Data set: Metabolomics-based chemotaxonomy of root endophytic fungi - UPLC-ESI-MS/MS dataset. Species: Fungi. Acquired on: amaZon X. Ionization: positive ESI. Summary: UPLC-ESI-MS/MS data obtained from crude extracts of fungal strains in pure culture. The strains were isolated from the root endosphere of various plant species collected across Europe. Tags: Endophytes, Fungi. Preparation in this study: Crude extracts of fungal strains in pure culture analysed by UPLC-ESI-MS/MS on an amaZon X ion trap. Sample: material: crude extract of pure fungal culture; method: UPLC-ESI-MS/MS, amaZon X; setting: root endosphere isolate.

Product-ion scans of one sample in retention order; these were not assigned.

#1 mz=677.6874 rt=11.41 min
|| m/z || rel. int. ||
|| 597.163 || 10000 ||
|| 481.106 || 6661 ||
|| 658.470 || 4501 ||
|| 328.877 || 4473 ||
|| 659.366 || 4202 ||
|| 462.381 || 3992 ||
|| 660.232 || 3880 ||
|| 598.220 || 3389 ||
|| 660.545 || 3148 ||
|| 579.228 || 3039 ||
|| 661.192 || 2769 ||
|| 391.052 || 2700 ||
|| 589.319 || 2436 ||
|| 399.028 || 2399 ||
|| 395.183 || 2354 ||
|| 268.741 || 2202 ||
|| 393.979 || 2185 ||
|| 599.157 || 2179 ||
|| 532.089 || 2176 ||
|| 661.426 || 2055 ||
|| 396.085 || 2003 ||
|| 603.359 || 2001 ||
|| 628.318 || 1971 ||
|| 595.105 || 1950 ||
|| 566.190 || 1850 ||
|| 578.974 || 1850 ||
|| 482.110 || 1845 ||
|| 551.093 || 1826 ||

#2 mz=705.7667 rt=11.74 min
|| m/z || rel. int. ||
|| 313.132 || 10000 ||
|| 314.096 || 1282 ||
|| 685.404 || 953 ||
|| 687.354 || 943 ||
|| 449.042 || 785 ||
|| 686.544 || 611 ||
|| 688.343 || 536 ||
|| 669.320 || 406 ||
|| 703.343 || 366 ||
|| 375.092 || 331 ||
|| 689.244 || 323 ||
|| 588.366 || 269 ||
|| 617.273 || 249 ||
|| 646.340 || 228 ||
|| 407.121 || 213 ||
|| 393.050 || 203 ||
|| 450.081 || 200 ||
|| 376.128 || 197 ||
|| 467.074 || 192 ||
|| 333.032 || 192 ||
|| 387.077 || 185 ||
|| 410.125 || 184 ||
|| 686.187 || 182 ||
|| 561.279 || 175 ||
|| 703.514 || 162 ||
|| 424.100 || 159 ||
|| 432.970 || 159 ||
|| 575.340 || 159 ||

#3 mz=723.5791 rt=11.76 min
|| m/z || rel. int. ||
|| 313.142 || 10000 ||
|| 721.461 || 2445 ||
|| 706.417 || 2344 ||
|| 314.105 || 1932 ||
|| 705.364 || 1743 ||
|| 704.306 || 1570 ||
|| 703.517 || 1353 ||
|| 704.553 || 1320 ||
|| 599.389 || 1139 ||
|| 707.421 || 1078 ||
|| 685.364 || 683 ||
|| 663.298 || 591 ||
|| 679.448 || 587 ||
|| 677.520 || 532 ||
|| 393.021 || 530 ||
|| 681.357 || 505 ||
|| 687.296 || 469 ||
|| 465.163 || 462 ||
|| 661.320 || 425 ||
|| 600.255 || 425 ||
|| 688.558 || 403 ||
|| 705.533 || 403 ||
|| 442.088 || 357 ||
|| 674.474 || 349 ||
|| 567.273 || 332 ||
|| 268.955 || 323 ||
|| 669.344 || 318 ||
|| 441.024 || 316 ||

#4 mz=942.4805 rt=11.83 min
|| m/z || rel. int. ||
|| 512.221 || 10000 ||
|| 530.214 || 7964 ||
|| 494.242 || 4834 ||
|| 496.245 || 3770 ||
|| 412.148 || 1794 ||
|| 372.072 || 1439 ||
|| 498.236 || 1350 ||
|| 476.233 || 1306 ||
|| 478.237 || 1288 ||
|| 481.216 || 1115 ||
|| 495.136 || 1058 ||
|| 531.220 || 901 ||
|| 497.241 || 864 ||
|| 480.269 || 790 ||
|| 500.294 || 728 ||
|| 483.166 || 712 ||
|| 482.238 || 690 ||
|| 939.660 || 689 ||
|| 940.618 || 637 ||
|| 499.256 || 630 ||
|| 513.166 || 623 ||
|| 924.571 || 486 ||
|| 528.242 || 451 ||
|| 390.080 || 438 ||
|| 479.317 || 438 ||
|| 358.145 || 414 ||
|| 923.486 || 380 ||
|| 510.193 || 360 ||

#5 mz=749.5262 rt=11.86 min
|| m/z || rel. int. ||
|| 731.433 || 10000 ||
|| 339.110 || 8511 ||
|| 732.475 || 7427 ||
|| 730.428 || 6455 ||
|| 729.510 || 5439 ||
|| 715.291 || 2705 ||
|| 747.536 || 2323 ||
|| 493.136 || 2312 ||
|| 731.180 || 2192 ||
|| 439.041 || 2186 ||
|| 714.381 || 2029 ||
|| 497.195 || 1874 ||
|| 494.193 || 1854 ||
|| 675.461 || 1786 ||
|| 713.528 || 1776 ||
|| 715.449 || 1750 ||
|| 733.248 || 1729 ||
|| 704.476 || 1533 ||
|| 512.134 || 1530 ||
|| 450.203 || 1501 ||
|| 713.304 || 1451 ||
|| 703.554 || 1401 ||
|| 618.312 || 1400 ||
|| 454.335 || 1381 ||
|| 467.105 || 1339 ||
|| 688.396 || 1329 ||
|| 485.140 || 1312 ||
|| 689.447 || 1305 ||

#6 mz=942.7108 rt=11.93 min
|| m/z || rel. int. ||
|| 512.227 || 10000 ||
|| 498.258 || 9663 ||
|| 530.227 || 9033 ||
|| 480.207 || 4783 ||
|| 494.228 || 4753 ||
|| 496.237 || 4131 ||
|| 939.640 || 3779 ||
|| 499.257 || 3137 ||
|| 940.669 || 2554 ||
|| 412.103 || 2103 ||
|| 513.238 || 2083 ||
|| 500.305 || 2058 ||
|| 372.045 || 1952 ||
|| 478.214 || 1674 ||
|| 497.208 || 1599 ||
|| 481.248 || 1598 ||
|| 482.216 || 1320 ||
|| 531.159 || 1288 ||
|| 476.209 || 1193 ||
|| 923.417 || 991 ||
|| 495.243 || 965 ||
|| 514.286 || 865 ||
|| 925.672 || 801 ||
|| 922.446 || 737 ||
|| 937.716 || 717 ||
|| 532.251 || 685 ||
|| 924.483 || 660 ||
|| 528.240 || 627 ||

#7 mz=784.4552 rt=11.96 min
|| m/z || rel. int. ||
|| 766.477 || 10000 ||
|| 764.459 || 8486 ||
|| 765.440 || 7104 ||
|| 767.464 || 5415 ||
|| 782.505 || 3018 ||
|| 392.932 || 2827 ||
|| 747.361 || 2756 ||
|| 748.582 || 2576 ||
|| 393.168 || 2120 ||
|| 474.277 || 2120 ||
|| 746.558 || 2106 ||
|| 606.210 || 1990 ||
|| 506.064 || 1790 ||
|| 473.136 || 1771 ||
|| 497.098 || 1711 ||
|| 267.017 || 1576 ||
|| 719.435 || 1492 ||
|| 375.123 || 1479 ||
|| 746.328 || 1439 ||
|| 750.545 || 1361 ||
|| 337.025 || 1298 ||
|| 749.410 || 1208 ||
|| 362.910 || 1178 ||
|| 700.148 || 1161 ||
|| 568.136 || 1122 ||
|| 373.069 || 1107 ||
|| 660.447 || 1098 ||
|| 527.206 || 1091 ||

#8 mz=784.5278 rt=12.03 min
|| m/z || rel. int. ||
|| 766.502 || 10000 ||
|| 765.462 || 6919 ||
|| 764.466 || 4714 ||
|| 747.438 || 3582 ||
|| 782.473 || 2898 ||
|| 737.295 || 2284 ||
|| 748.420 || 2112 ||
|| 643.328 || 1698 ||
|| 739.396 || 1509 ||
|| 436.101 || 1499 ||
|| 767.558 || 1498 ||
|| 750.430 || 1454 ||
|| 502.002 || 1453 ||
|| 629.390 || 1340 ||
|| 604.407 || 1337 ||
|| 746.509 || 1324 ||
|| 649.343 || 1310 ||
|| 393.093 || 1301 ||
|| 667.257 || 1212 ||
|| 723.302 || 1186 ||
|| 568.383 || 1179 ||
|| 515.167 || 1176 ||
|| 703.297 || 1155 ||
|| 470.033 || 1150 ||
|| 622.294 || 1143 ||
|| 499.013 || 1124 ||
|| 390.887 || 1088 ||
|| 767.246 || 1021 ||

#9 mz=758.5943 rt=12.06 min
|| m/z || rel. int. ||
|| 740.450 || 10000 ||
|| 739.494 || 6338 ||
|| 738.457 || 6108 ||
|| 741.436 || 5825 ||
|| 343.092 || 4888 ||
|| 344.036 || 4639 ||
|| 240.111 || 2397 ||
|| 710.345 || 2271 ||
|| 722.320 || 2185 ||
|| 742.436 || 1975 ||
|| 241.231 || 1770 ||
|| 578.321 || 1593 ||
|| 257.150 || 1544 ||
|| 677.335 || 1487 ||
|| 714.426 || 1456 ||
|| 640.277 || 1415 ||
|| 756.539 || 1403 ||
|| 560.391 || 1366 ||
|| 699.349 || 1338 ||
|| 570.219 || 1193 ||
|| 646.455 || 1181 ||
|| 598.238 || 1141 ||
|| 603.401 || 1075 ||
|| 724.267 || 1071 ||
|| 637.151 || 1053 ||
|| 425.147 || 1030 ||
|| 431.112 || 1025 ||
|| 475.980 || 1020 ||

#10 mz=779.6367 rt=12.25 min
|| m/z || rel. int. ||
|| 761.479 || 10000 ||
|| 762.475 || 5801 ||
|| 463.171 || 5275 ||
|| 721.443 || 5183 ||
|| 760.590 || 4805 ||
|| 763.520 || 4203 ||
|| 545.084 || 3686 ||
|| 596.326 || 3481 ||
|| 483.071 || 3313 ||
|| 407.179 || 2620 ||
|| 760.244 || 2364 ||
|| 699.425 || 2337 ||
|| 500.291 || 2263 ||
|| 505.240 || 2173 ||
|| 618.421 || 2171 ||
|| 777.466 || 2121 ||
|| 496.288 || 2031 ||
|| 734.349 || 1963 ||
|| 388.074 || 1904 ||
|| 464.092 || 1862 ||
|| 742.344 || 1820 ||
|| 777.686 || 1804 ||
|| 526.022 || 1766 ||
|| 659.303 || 1756 ||
|| 400.053 || 1742 ||
|| 374.984 || 1732 ||
|| 756.960 || 1676 ||
|| 397.059 || 1665 ||

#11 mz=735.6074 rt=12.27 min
|| m/z || rel. int. ||
|| 717.359 || 10000 ||
|| 718.404 || 7589 ||
|| 456.172 || 4865 ||
|| 716.490 || 4851 ||
|| 733.382 || 4693 ||
|| 451.204 || 4321 ||
|| 635.270 || 3733 ||
|| 653.335 || 3727 ||
|| 667.333 || 3695 ||
|| 480.247 || 3602 ||
|| 699.455 || 3385 ||
|| 644.273 || 3373 ||
|| 691.291 || 3312 ||
|| 457.014 || 3142 ||
|| 719.429 || 3133 ||
|| 733.594 || 3028 ||
|| 538.356 || 2993 ||
|| 716.259 || 2784 ||
|| 698.333 || 2175 ||
|| 393.127 || 2156 ||
|| 554.310 || 2130 ||
|| 707.429 || 2086 ||
|| 650.334 || 2077 ||
|| 654.175 || 2014 ||
|| 665.375 || 1989 ||
|| 653.098 || 1949 ||
|| 575.263 || 1820 ||
|| 364.021 || 1802 ||

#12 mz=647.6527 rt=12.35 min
|| m/z || rel. int. ||
|| 485.210 || 10000 ||
|| 630.369 || 6792 ||
|| 629.286 || 6074 ||
|| 631.270 || 5654 ||
|| 628.380 || 4756 ||
|| 565.194 || 4622 ||
|| 441.050 || 4109 ||
|| 486.191 || 3975 ||
|| 612.418 || 3896 ||
|| 391.102 || 3555 ||
|| 603.216 || 3528 ||
|| 591.307 || 3386 ||
|| 527.305 || 3328 ||
|| 449.150 || 3264 ||
|| 389.093 || 2983 ||
|| 566.147 || 2886 ||
|| 392.049 || 2678 ||
|| 610.516 || 2433 ||
|| 384.967 || 2389 ||
|| 593.222 || 2375 ||
|| 376.133 || 2300 ||
|| 631.413 || 2252 ||
|| 611.303 || 2141 ||
|| 472.169 || 2112 ||
|| 385.952 || 2104 ||
|| 491.897 || 1963 ||
|| 367.114 || 1952 ||
|| 339.052 || 1917 ||
